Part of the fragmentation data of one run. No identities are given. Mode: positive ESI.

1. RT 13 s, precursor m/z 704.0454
[
84.9145 : 4
158.9657 : 18
206.9410 : 4
226.9509 : 100
227.9519 : 9
288.9386 : 5
294.9433 : 6
314.0886 : 5
362.8789 : 5
362.9300 : 13
644.0120 : 28
645.0157 : 4
]

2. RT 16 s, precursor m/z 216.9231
[
104.1085 : 17
140.0658 : 5
143.1181 : 30
144.1028 : 100
145.0992 : 4
]

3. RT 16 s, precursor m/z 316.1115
[
135.0033 : 48
136.0043 : 3
136.0489 : 100
137.0474 : 4
147.0009 : 4
202.1151 : 4
203.0534 : 12
251.1376 : 4
]

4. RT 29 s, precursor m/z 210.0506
[
91.0454 : 8
92.0508 : 8
99.0090 : 15
118.0660 : 38
120.0449 : 33
121.0522 : 11
126.0534 : 6
132.0445 : 32
136.0749 : 14
139.1229 : 4
146.0602 : 100
147.0620 : 17
165.0645 : 15
174.0503 : 13
]

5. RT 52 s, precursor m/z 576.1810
[
118.0664 : 2
121.0283 : 53
122.0312 : 7
144.0794 : 4
146.0606 : 15
147.0625 : 2
159.0967 : 2
178.0478 : 2
188.0702 : 100
189.0738 : 16
196.0603 : 66
197.0620 : 5
205.0962 : 10
206.0961 : 2
]

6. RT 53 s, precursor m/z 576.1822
[
121.0279 : 59
122.0324 : 5
144.0795 : 3
146.0598 : 15
147.0625 : 2
159.0920 : 5
188.0708 : 100
189.0746 : 17
196.0602 : 60
197.0659 : 5
198.0681 : 2
205.0972 : 16
206.1020 : 2
270.0292 : 2
]

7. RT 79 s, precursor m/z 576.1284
[
192.0330 : 11
210.0438 : 31
218.0126 : 13
228.0544 : 44
236.0222 : 18
254.0336 : 100
255.0363 : 9
272.0445 : 29
327.1009 : 18
345.1110 : 17
371.0906 : 7
397.0691 : 23
415.0804 : 43
416.0848 : 8
]

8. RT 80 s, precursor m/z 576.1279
[
192.0323 : 9
210.0434 : 26
218.0124 : 13
228.0544 : 41
236.0215 : 19
254.0332 : 100
255.0366 : 11
272.0441 : 29
327.1008 : 16
345.1109 : 18
371.0901 : 6
397.0698 : 20
415.0811 : 38
416.0829 : 8
]

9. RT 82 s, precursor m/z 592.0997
[
105.0322 : 7
118.0652 : 29
226.0152 : 8
300.0317 : 11
325.0625 : 100
326.0642 : 21
327.0439 : 19
328.0484 : 20
341.0580 : 11
343.0734 : 38
344.0748 : 7
357.0522 : 59
358.0580 : 14
413.0409 : 6
]

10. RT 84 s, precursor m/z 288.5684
[
105.0333 : 83
106.0373 : 7
174.0233 : 32
192.0333 : 38
199.0284 : 12
202.0140 : 6
210.0437 : 85
211.0466 : 12
214.0362 : 10
218.0116 : 5
228.0548 : 100
229.0575 : 11
236.0209 : 5
254.0313 : 21
]

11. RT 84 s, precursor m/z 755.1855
[
210.0428 : 4
218.0103 : 3
228.0548 : 4
236.0240 : 5
254.0334 : 28
272.0435 : 10
327.1003 : 8
345.1120 : 9
371.0885 : 5
397.0696 : 43
398.0737 : 9
415.0807 : 100
416.0826 : 21
417.0858 : 4
]

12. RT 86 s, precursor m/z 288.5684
[
105.0344 : 96
174.0235 : 42
180.0322 : 8
183.0323 : 11
192.0320 : 30
196.0315 : 9
199.0282 : 14
210.0443 : 100
211.0459 : 9
214.0393 : 13
228.0527 : 99
229.0596 : 9
232.0496 : 8
254.0343 : 25
]

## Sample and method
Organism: Homo sapiens
Acquired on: maXis
Material: plasma
Study: S aureus infection biomarkers
